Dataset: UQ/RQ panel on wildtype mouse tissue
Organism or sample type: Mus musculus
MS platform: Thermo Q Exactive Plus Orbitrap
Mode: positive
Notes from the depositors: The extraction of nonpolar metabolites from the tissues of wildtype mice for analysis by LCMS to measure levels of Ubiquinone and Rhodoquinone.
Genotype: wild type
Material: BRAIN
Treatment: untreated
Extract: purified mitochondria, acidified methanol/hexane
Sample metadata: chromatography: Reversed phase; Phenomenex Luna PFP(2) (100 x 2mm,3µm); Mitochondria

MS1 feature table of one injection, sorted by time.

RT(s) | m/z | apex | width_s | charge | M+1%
567 | 836.512 | 3.9e4 | 3 | - | -
567 | 635.464 | 4.0e4 | 48 | - | -
567 | 879.398 | 3.9e4 | 30 | - | -
568 | 615.573 | 1.0e5 | 1 | - | -
568 | 638.618 | 4.0e4 | 5 | - | -
569 | 615.586 | 1.0e5 | 2 | - | -
569 | 686.400 | 4.0e4 | 2 | - | -
569 | 679.484 | 4.0e4 | 67 | - | -
569 | 754.565 | 5.0e4 | 21 | - | -
569 | 934.885 | 3.8e4 | 19 | - | -
569 | 610.632 | 9.2e4 | 19 | - | -
570 | 836.512 | 4.0e4 | 1 | - | -
572 | 615.573 | 1.1e5 | 6 | - | -
572 | 754.561 | 4.3e4 | 1 | - | -
572 | 808.463 | 1.9e5 | 2 | - | -
572 | 836.516 | 4.4e4 | 2 | - | -
572 | 638.618 | 3.7e4 | 3 | - | -
573 | 809.488 | 7.7e4 | 1 | - | -
574 | 611.636 | 3.9e4 | 14 | - | -
574 | 774.564 | 4.1e4 | 1 | - | -
575 | 836.528 | 3.8e4 | 2 | - | -
576 | 836.524 | 4.0e4 | 1 | - | -
577 | 686.406 | 5.2e4 | 6 | - | -
578 | 686.396 | 4.8e4 | 3 | - | -
578 | 836.530 | 4.6e4 | 2 | - | -
579 | 638.650 | 3.7e4 | 1 | - | -
579 | 658.511 | 3.9e4 | 49 | 1 | 50
581 | 615.573 | 1.2e5 | 6 | - | -
581 | 835.497 | 4.4e4 | 3 | - | -
581 | 625.309 | 3.9e4 | 2 | - | -
581 | 601.447 | 3.8e4 | 1 | 2 | 58
582 | 604.350 | 8.4e4 | 1 | - | -
582 | 692.401 | 5.6e4 | 1 | - | -
582 | 686.405 | 4.6e4 | 2 | - | -
582 | 645.489 | 4.4e4 | 1 | - | -
582 | 830.578 | 1.6e5 | 1 | 1 | 52
582 | 606.363 | 7.2e4 | 2 | - | -
582 | 648.372 | 7.0e4 | 1 | - | -
582 | 650.397 | 5.3e4 | 1 | - | -
582 | 882.417 | 5.0e4 | 1 | - | -
582 | 922.726 | 4.1e4 | 2 | - | -
582 | 696.437 | 1.7e5 | 1 | - | -
582 | 789.493 | 6.5e4 | 1 | - | -
582 | 697.450 | 6.3e4 | 1 | - | -
582 | 757.568 | 8.7e4 | 1 | - | -
582 | 701.395 | 8.4e4 | 2 | - | -
582 | 673.336 | 4.6e4 | 1 | - | -
582 | 657.365 | 1.2e5 | 1 | 1 | 36
582 | 629.314 | 6.6e4 | 1 | - | -
582 | 724.537 | 4.8e4 | 1 | - | -
582 | 856.427 | 5.5e4 | 1 | - | -
582 | 884.423 | 1.3e5 | 1 | - | -
582 | 985.628 | 8.7e4 | 1 | - | -
582 | 823.597 | 7.4e4 | 2 | - | -
582 | 669.420 | 4.4e4 | 3 | - | -
582 | 764.748 | 1.6e5 | 2 | - | -
582 | 842.583 | 1.5e5 | 1 | - | -
582 | 785.615 | 1.5e5 | 0 | - | -
582 | 604.357 | 4.9e4 | 1 | - | -
582 | 674.371 | 3.9e4 | 1 | - | -
583 | 722.505 | 9.9e4 | 253 | 1 | 49
583 | 799.550 | 1.2e5 | 1 | - | -
583 | 698.431 | 4.7e4 | 1 | - | -
583 | 883.423 | 1.8e5 | 2 | - | -
583 | 839.518 | 1.4e5 | 1 | - | -
583 | 816.016 | 1.0e5 | 1 | - | -
583 | 790.233 | 9.0e4 | 1 | - | -
583 | 794.569 | 1.9e5 | 3 | - | -
583 | 757.583 | 1.5e5 | 2 | - | -
583 | 876.496 | 1.4e5 | 1 | - | -
583 | 952.769 | 1.0e5 | 3 | - | -
583 | 857.962 | 9.5e4 | 1 | - | -
583 | 950.757 | 8.9e4 | 2 | - | -
583 | 884.748 | 8.9e4 | 5 | - | -
583 | 960.357 | 8.8e4 | 1 | - | -
583 | 699.532 | 6.3e4 | 2 | - | -
583 | 764.979 | 5.5e4 | 1 | - | -
583 | 676.387 | 5.4e4 | 1 | - | -
583 | 889.441 | 1.4e5 | 2 | - | -
583 | 814.650 | 1.0e5 | 1 | - | -
583 | 890.463 | 9.9e4 | 1 | - | -
583 | 976.771 | 8.2e4 | 2 | - | -
583 | 838.969 | 7.8e4 | 1 | - | -
583 | 899.735 | 5.0e4 | 1 | - | -
583 | 877.486 | 1.2e5 | 1 | - | -
583 | 836.981 | 9.7e4 | 1 | - | -
583 | 738.505 | 6.6e4 | 1 | - | -
583 | 814.004 | 1.7e5 | 1 | - | -
583 | 905.460 | 1.3e5 | 2 | - | -
583 | 875.729 | 1.0e5 | 6 | - | -
583 | 879.466 | 9.9e4 | 1 | - | -
583 | 828.001 | 9.6e4 | 1 | - | -
583 | 979.394 | 7.8e4 | 1 | - | -
583 | 730.430 | 5.5e4 | 3 | - | -
583 | 652.421 | 5.1e4 | 2 | - | -
583 | 764.060 | 4.5e4 | 1 | - | -
583 | 808.004 | 1.7e5 | 3 | - | -
583 | 825.957 | 1.4e5 | 2 | - | -
583 | 969.373 | 1.1e5 | 1 | - | -
583 | 996.397 | 1.0e5 | 3 | - | -
583 | 800.019 | 1.7e5 | 1 | 2 | 94
583 | 820.953 | 1.6e5 | 1 | - | -
583 | 778.011 | 1.5e5 | 2 | - | -
583 | 833.958 | 1.5e5 | 1 | - | -
583 | 717.561 | 1.5e5 | 3 | - | -
583 | 814.019 | 1.3e5 | 1 | - | -
583 | 796.007 | 1.3e5 | 2 | - | -
583 | 765.236 | 1.1e5 | 3 | - | -
583 | 972.384 | 9.2e4 | 1 | - | -
583 | 895.928 | 8.6e4 | 1 | - | -
583 | 904.462 | 8.4e4 | 1 | - | -
583 | 824.968 | 8.2e4 | 1 | - | -
584 | 878.471 | 1.4e5 | 1 | - | -
584 | 810.044 | 1.4e5 | 1 | - | -
584 | 825.973 | 1.3e5 | 2 | - | -
584 | 900.466 | 1.2e5 | 2 | - | -
584 | 763.997 | 6.0e4 | 1 | - | -
584 | 856.960 | 1.8e5 | 2 | - | -
584 | 843.978 | 1.6e5 | 1 | - | -
584 | 788.014 | 1.2e5 | 2 | - | -
584 | 804.002 | 1.2e5 | 2 | - | -
584 | 811.995 | 1.1e5 | 1 | - | -
584 | 917.449 | 1.0e5 | 2 | - | -
584 | 969.388 | 9.8e4 | 1 | - | -
584 | 941.459 | 9.7e4 | 2 | - | -
584 | 907.452 | 9.2e4 | 2 | - | -
584 | 898.731 | 7.2e4 | 3 | - | -
584 | 812.969 | 1.6e5 | 1 | - | -
584 | 813.954 | 1.5e5 | 1 | - | -
584 | 833.455 | 1.4e5 | 3 | - | -
584 | 803.009 | 1.3e5 | 2 | - | -
584 | 954.386 | 1.3e5 | 1 | - | -
584 | 901.483 | 1.3e5 | 2 | - | -
584 | 853.965 | 1.2e5 | 3 | - | -
584 | 910.453 | 1.1e5 | 1 | 1 | 91
584 | 828.018 | 1.1e5 | 1 | - | -
584 | 608.385 | 1.0e5 | 4 | - | -
584 | 886.961 | 9.2e4 | 1 | - | -
584 | 601.506 | 6.4e4 | 2 | - | -
584 | 729.436 | 5.2e4 | 2 | - | -
584 | 804.031 | 1.7e5 | 2 | - | -
584 | 931.467 | 1.6e5 | 3 | - | -
584 | 822.938 | 1.6e5 | 1 | - | -
584 | 800.029 | 1.5e5 | 2 | - | -
584 | 877.474 | 1.5e5 | 2 | - | -
584 | 870.966 | 1.4e5 | 2 | 1 | 71
584 | 775.014 | 1.4e5 | 2 | - | -
584 | 892.967 | 1.1e5 | 2 | - | -
584 | 768.012 | 1.0e5 | 2 | 1 | 77
584 | 894.955 | 1.0e5 | 2 | - | -
584 | 631.561 | 7.5e4 | 2 | - | -
584 | 858.737 | 6.5e4 | 4 | - | -
584 | 937.423 | 1.6e5 | 1 | 1 | 78
584 | 850.983 | 1.6e5 | 2 | 1 | 83
584 | 869.966 | 1.5e5 | 2 | - | -
584 | 862.970 | 1.2e5 | 2 | - | -
584 | 895.944 | 1.1e5 | 1 | - | -
584 | 980.387 | 9.0e4 | 1 | - | -
584 | 953.409 | 8.5e4 | 1 | - | -
584 | 901.928 | 8.1e4 | 1 | - | -
584 | 673.868 | 6.8e4 | 2 | - | -
584 | 765.989 | 5.5e4 | 1 | - | -
584 | 738.496 | 5.0e4 | 1 | - | -
584 | 847.966 | 1.8e5 | 2 | - | -
584 | 817.981 | 1.4e5 | 1 | - | -
584 | 839.958 | 1.2e5 | 2 | - | -
584 | 810.016 | 1.2e5 | 1 | - | -
584 | 786.996 | 1.2e5 | 1 | - | -
584 | 832.993 | 1.1e5 | 1 | - | -
584 | 947.548 | 1.0e5 | 2 | 1 | 86
584 | 907.469 | 9.7e4 | 1 | - | -
584 | 903.475 | 9.1e4 | 2 | - | -
584 | 764.980 | 5.7e4 | 1 | - | -
584 | 789.014 | 1.9e5 | 2 | 2 | 96
584 | 805.014 | 1.5e5 | 1 | - | -
584 | 916.443 | 1.4e5 | 1 | - | -
584 | 816.989 | 1.4e5 | 2 | - | -
584 | 837.972 | 1.4e5 | 1 | 1 | 69
584 | 779.014 | 1.4e5 | 2 | - | -
584 | 899.468 | 1.4e5 | 3 | - | -
584 | 840.980 | 1.3e5 | 1 | - | -
584 | 893.959 | 1.3e5 | 2 | - | -
584 | 836.974 | 1.2e5 | 1 | - | -
584 | 831.980 | 1.1e5 | 2 | 1 | 82
584 | 640.573 | 1.1e5 | 3 | - | -
584 | 939.441 | 1.1e5 | 1 | - | -
584 | 772.004 | 9.2e4 | 1 | - | -
584 | 861.969 | 9.0e4 | 2 | - | -
584 | 628.200 | 7.2e4 | 1 | - | -
584 | 735.710 | 5.5e4 | 2 | - | -
584 | 891.462 | 1.5e5 | 1 | - | -
584 | 783.013 | 1.4e5 | 2 | - | -
584 | 936.428 | 1.4e5 | 2 | - | -
584 | 943.467 | 1.0e5 | 1 | - | -
584 | 908.455 | 9.8e4 | 1 | - | -
584 | 868.976 | 8.9e4 | 2 | - | -
584 | 883.435 | 1.8e5 | 2 | - | -
584 | 771.515 | 1.7e5 | 3 | - | -
584 | 937.435 | 1.5e5 | 1 | - | -
584 | 852.972 | 1.5e5 | 1 | - | -
